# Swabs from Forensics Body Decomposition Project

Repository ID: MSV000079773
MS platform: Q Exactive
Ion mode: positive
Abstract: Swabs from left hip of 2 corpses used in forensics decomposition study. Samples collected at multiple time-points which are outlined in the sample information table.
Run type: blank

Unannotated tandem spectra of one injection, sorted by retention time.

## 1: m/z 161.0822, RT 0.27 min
[161.084, 999]
[120.056, 808]
[93.045, 490]
[121.064, 241]
[96.045, 216]
[134.073, 185]
[119.061, 179]
[105.034, 128]
[95.061, 126]
[79.030, 97]
[111.057, 89]
[108.056, 77]
[92.051, 70]
[105.071, 56]
[119.087, 54]
[136.052, 51]
[107.062, 49]
[133.103, 47]
[94.054, 39]

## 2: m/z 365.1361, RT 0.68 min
[339.226, 999]
[140.070, 509]
[90.978, 316]
[93.045, 234]

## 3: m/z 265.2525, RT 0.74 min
[265.252, 999]
[95.086, 866]
[81.070, 538]
[97.102, 506]
[247.242, 504]
[109.101, 464]
[135.119, 461]
[83.087, 438]
[121.103, 418]
[136.076, 412]
[206.121, 300]
[93.071, 226]
[149.134, 215]
[107.087, 206]
[120.082, 187]
[89.061, 167]
[111.118, 167]
[111.082, 161]
[248.248, 159]
[123.118, 128]
[85.102, 95]
[163.150, 92]
[237.911, 88]
[242.892, 85]
[79.055, 85]
[131.072, 82]
[98.985, 76]
[84.961, 71]

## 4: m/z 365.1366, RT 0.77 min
[365.135, 999]
[339.226, 205]
[314.893, 65]
[321.212, 57]
[140.071, 57]
[319.197, 48]
[357.232, 48]
[275.314, 44]
[145.130, 42]
[101.959, 41]
[82.014, 39]
[90.977, 37]

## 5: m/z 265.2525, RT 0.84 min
[265.252, 999]
[95.086, 921]
[81.070, 638]
[83.086, 587]
[109.101, 586]
[247.242, 523]
[97.103, 519]
[136.076, 485]
[121.101, 484]
[135.117, 414]
[206.118, 321]
[120.082, 279]
[107.087, 238]
[93.071, 217]
[111.118, 216]
[123.118, 205]
[149.134, 201]
[85.102, 189]
[237.912, 162]
[249.187, 118]
[111.081, 107]
[242.893, 100]
[79.055, 87]
[98.985, 85]
[84.961, 82]
[163.149, 81]
[89.061, 77]
[248.248, 76]

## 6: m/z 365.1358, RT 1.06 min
[365.136, 999]
[339.226, 169]
[140.069, 59]
[337.209, 47]
[314.892, 43]
[90.978, 41]
[186.025, 39]
[94.870, 39]
[218.198, 36]
[96.043, 34]
[100.944, 34]
[189.048, 33]
[87.933, 32]

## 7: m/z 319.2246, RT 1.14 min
[295.877, 999]
[274.922, 926]
[262.106, 692]
[239.774, 656]
[253.115, 633]
[113.988, 625]

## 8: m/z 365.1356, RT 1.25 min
[365.136, 999]
[339.226, 159]
[319.162, 40]
[302.954, 37]
[80.886, 33]

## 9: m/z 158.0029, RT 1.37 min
[125.003, 999]
[106.992, 449]
[128.951, 398]
[97.008, 362]
[146.961, 315]
[113.964, 250]
[135.945, 232]
[153.956, 170]
[90.948, 132]
[131.974, 123]
[125.961, 99]
[88.969, 83]
[107.951, 69]
[78.998, 66]

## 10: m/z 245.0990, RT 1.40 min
[245.099, 999]
[124.087, 828]
[204.931, 135]
[95.086, 85]
[84.961, 79]
[240.914, 40]
[216.893, 39]

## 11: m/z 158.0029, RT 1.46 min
[125.003, 999]
[106.992, 432]
[97.008, 357]
[128.951, 333]
[146.961, 267]
[113.964, 220]
[135.945, 184]
[153.956, 141]
[131.974, 107]
[90.948, 104]
[125.961, 85]
[78.998, 71]
[88.969, 67]
[107.951, 57]

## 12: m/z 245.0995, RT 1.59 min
[245.099, 999]
[124.087, 689]
[204.931, 122]
[84.961, 106]
[240.914, 44]
[95.087, 43]
[175.149, 36]
[121.103, 35]
[93.071, 33]
[133.103, 33]
[86.098, 32]
[81.071, 31]
[105.071, 30]
[109.103, 28]
[200.921, 28]

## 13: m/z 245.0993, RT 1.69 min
[124.087, 999]
[245.099, 993]
[204.931, 125]
[84.961, 48]
[121.102, 45]
[81.071, 44]

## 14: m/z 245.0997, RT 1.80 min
[124.087, 999]
[245.099, 890]
[240.913, 52]
[84.961, 50]
[135.118, 49]
[204.930, 41]

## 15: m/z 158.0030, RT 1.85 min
[125.003, 999]
[106.992, 435]
[97.008, 350]
[128.951, 208]
[146.961, 163]
[135.945, 116]
[113.964, 97]
[153.956, 83]
[78.998, 78]
[125.961, 61]
[90.948, 58]
[131.974, 52]

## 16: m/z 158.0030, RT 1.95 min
[125.003, 999]
[106.992, 423]
[97.008, 350]
[128.951, 202]
[146.961, 152]
[135.945, 106]
[113.964, 99]
[153.956, 92]
[78.998, 74]
[90.948, 56]
[131.974, 52]
[125.961, 50]

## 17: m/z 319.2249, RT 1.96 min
[319.224, 999]
[314.875, 64]
[256.911, 60]
[84.082, 50]
[96.081, 45]
[104.883, 43]

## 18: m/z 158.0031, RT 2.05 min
[125.003, 999]
[106.992, 415]
[97.008, 359]
[128.951, 181]
[146.961, 141]
[135.945, 107]
[113.964, 97]
[153.956, 83]
[78.998, 81]
[90.948, 57]
[131.974, 50]
[125.961, 44]

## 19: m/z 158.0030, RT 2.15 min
[125.003, 999]
[106.992, 428]
[97.008, 384]
[128.951, 195]
[146.961, 144]
[135.945, 120]
[113.964, 92]
[153.956, 83]
[78.998, 79]
[90.948, 63]
[125.961, 54]
[131.974, 47]

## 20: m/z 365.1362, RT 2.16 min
[365.135, 999]
[90.978, 156]
[140.070, 38]
[184.813, 34]
[314.896, 32]

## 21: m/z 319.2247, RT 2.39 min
[319.224, 999]
[256.912, 84]
[224.942, 65]
[149.072, 52]
[84.082, 49]
[235.213, 48]

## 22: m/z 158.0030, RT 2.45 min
[125.003, 999]
[106.992, 420]
[97.008, 360]
[128.951, 199]
[146.961, 170]
[135.945, 119]
[113.964, 89]
[153.956, 85]
[78.998, 67]
[90.948, 60]
[125.961, 53]
[131.974, 48]
[88.969, 45]

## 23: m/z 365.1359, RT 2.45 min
[365.135, 999]
[90.978, 66]
[224.942, 61]
[140.070, 50]
[203.053, 40]
[324.149, 38]
[138.986, 34]

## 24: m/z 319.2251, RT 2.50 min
[319.224, 999]
[89.061, 95]
[84.082, 74]
[149.072, 54]
[133.087, 52]
[97.944, 38]

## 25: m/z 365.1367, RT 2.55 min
[90.977, 999]
[224.941, 709]
[140.070, 555]
[108.019, 500]
[264.070, 456]
[89.910, 450]
[104.037, 446]

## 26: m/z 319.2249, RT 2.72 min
[319.224, 999]
[274.055, 89]
[84.082, 84]
[297.070, 70]
[84.046, 66]
[261.047, 61]
[120.044, 56]
[86.097, 52]
[274.921, 52]
[110.072, 50]
[92.886, 45]
[89.061, 44]

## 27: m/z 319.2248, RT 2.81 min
[319.223, 999]
[314.878, 129]
[89.061, 124]
[86.098, 107]
[84.082, 91]
[256.911, 82]
[110.072, 77]
[267.887, 72]
[129.103, 69]
[306.833, 60]
[119.887, 58]
[120.081, 56]

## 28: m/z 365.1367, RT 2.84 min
[90.978, 999]
[307.315, 552]
[140.070, 509]
[112.144, 501]
[79.090, 476]
[225.197, 472]
[141.843, 452]

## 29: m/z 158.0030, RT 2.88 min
[125.003, 999]
[106.992, 423]
[97.008, 391]
[128.951, 290]
[146.961, 215]
[135.945, 147]
[113.964, 114]
[153.956, 111]
[90.948, 76]
[125.961, 68]
[78.998, 67]
[131.974, 64]
[88.969, 54]
[107.951, 49]

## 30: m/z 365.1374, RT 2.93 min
[365.142, 999]
[90.978, 86]
[86.098, 68]
[224.940, 65]
[278.873, 44]

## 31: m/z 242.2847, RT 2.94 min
[242.284, 999]
[105.034, 806]
[106.038, 77]
[109.102, 47]
[186.224, 45]
[226.183, 34]

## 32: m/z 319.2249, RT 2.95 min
[319.224, 999]
[86.098, 65]
[275.963, 51]
[89.061, 50]
[135.880, 48]
[107.136, 39]
[80.949, 37]
[117.922, 37]

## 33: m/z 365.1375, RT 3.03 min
[365.143, 999]
[84.082, 87]
[224.943, 66]
[90.978, 64]
[341.145, 44]
[140.069, 43]
[304.072, 42]
[117.903, 36]

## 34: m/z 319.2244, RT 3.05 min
[314.877, 999]
[89.061, 735]
[80.949, 511]
[256.912, 510]
[123.081, 487]

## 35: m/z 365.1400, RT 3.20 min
[365.143, 999]
[117.092, 125]
[84.082, 65]
[90.978, 51]
[86.098, 50]
[130.067, 49]
[140.069, 43]
[352.844, 42]
[292.996, 41]
[149.027, 40]
[284.151, 37]
[200.012, 36]
[359.210, 35]

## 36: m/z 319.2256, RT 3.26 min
[319.223, 999]
[89.061, 56]
[299.145, 51]
[305.674, 48]
[76.962, 46]
[84.082, 45]
[191.109, 45]
[203.120, 43]

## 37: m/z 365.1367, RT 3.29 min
[90.978, 999]
[224.941, 489]
[86.098, 396]
[95.087, 351]
[117.094, 297]
[80.915, 267]

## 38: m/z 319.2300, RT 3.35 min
[89.061, 999]
[84.082, 729]
[314.879, 703]
[107.859, 612]
[84.065, 585]
[79.011, 541]
[88.894, 524]

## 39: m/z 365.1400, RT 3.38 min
[365.143, 999]
[90.978, 83]
[129.103, 42]
[91.014, 34]

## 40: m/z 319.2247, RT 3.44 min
[319.224, 999]
[86.098, 96]
[80.949, 81]
[95.087, 60]
[89.061, 57]
[228.921, 55]
[81.071, 51]
[141.851, 49]
[121.103, 47]
[120.988, 44]
[173.225, 43]
[143.971, 43]

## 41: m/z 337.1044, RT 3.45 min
[337.104, 999]
[176.070, 122]
[130.067, 63]
[149.073, 42]
[296.156, 41]
[222.079, 31]
[177.075, 16]
[83.087, 13]
[160.927, 8]
[214.199, 8]
[181.084, 8]
[290.175, 8]
[201.874, 8]
[80.949, 7]

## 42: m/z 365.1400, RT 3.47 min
[365.143, 999]
[224.942, 51]
[188.920, 49]
[86.098, 45]
[84.082, 44]
[129.103, 44]
[270.172, 43]
[119.935, 35]

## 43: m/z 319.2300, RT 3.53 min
[84.082, 999]
[86.098, 781]
[146.083, 774]
[89.061, 764]
[98.050, 753]
[200.921, 753]
[194.963, 734]
[246.285, 679]
[136.925, 671]
[199.062, 657]

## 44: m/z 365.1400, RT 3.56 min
[365.143, 999]
[86.098, 70]
[90.978, 65]
[206.932, 58]
[140.069, 52]
[224.941, 44]
[307.739, 41]
[178.937, 39]
[101.907, 34]

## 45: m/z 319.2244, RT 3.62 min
[319.223, 999]
[86.098, 77]
[80.949, 51]
[256.914, 41]
[89.061, 37]

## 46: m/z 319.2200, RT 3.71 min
[314.880, 999]
[291.283, 899]
[86.097, 843]
[197.097, 640]
[84.081, 606]
[272.343, 606]
[220.142, 588]

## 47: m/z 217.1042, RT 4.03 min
[217.104, 999]
[172.953, 289]
[190.964, 139]
[194.944, 79]
[154.942, 57]
[172.136, 47]
[157.028, 32]
[105.035, 31]
[195.970, 30]
[80.949, 21]
[126.129, 14]
[81.071, 13]
[136.932, 12]

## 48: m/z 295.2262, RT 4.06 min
[183.138, 999]
[277.216, 996]
[81.070, 879]
[95.086, 838]
[232.928, 791]
[250.938, 741]
[109.102, 573]
[279.232, 500]
[93.071, 473]
[107.087, 430]
[121.101, 402]
[135.117, 395]
[83.086, 384]
[99.081, 363]
[97.103, 315]
[278.223, 293]
[151.114, 292]
[133.103, 288]
[123.119, 272]
[149.134, 269]
[213.116, 230]
[125.097, 228]
[179.145, 224]
[98.986, 218]
[119.087, 217]
[153.129, 213]
[251.241, 202]
[261.225, 193]

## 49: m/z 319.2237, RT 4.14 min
[319.223, 999]
[80.949, 95]
[95.061, 87]
[303.284, 82]
[314.879, 67]
[95.087, 61]
[81.071, 58]
[84.082, 57]
[296.781, 54]
[255.129, 54]
[149.099, 53]
[239.097, 52]
[183.026, 49]
[172.087, 46]
[83.087, 43]
[161.062, 43]

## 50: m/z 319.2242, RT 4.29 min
[95.062, 999]
[84.082, 643]
[301.183, 629]
[314.881, 561]
[80.949, 534]
[291.282, 528]
[150.967, 393]
[110.073, 371]
[95.087, 365]
[79.997, 348]

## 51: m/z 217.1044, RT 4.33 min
[217.104, 999]
[172.952, 397]
[190.963, 172]
[154.942, 84]
[172.133, 59]
[194.946, 42]
[126.129, 35]
[163.077, 35]
[157.028, 27]
[213.981, 27]
[195.970, 26]
[80.949, 22]
[136.932, 21]
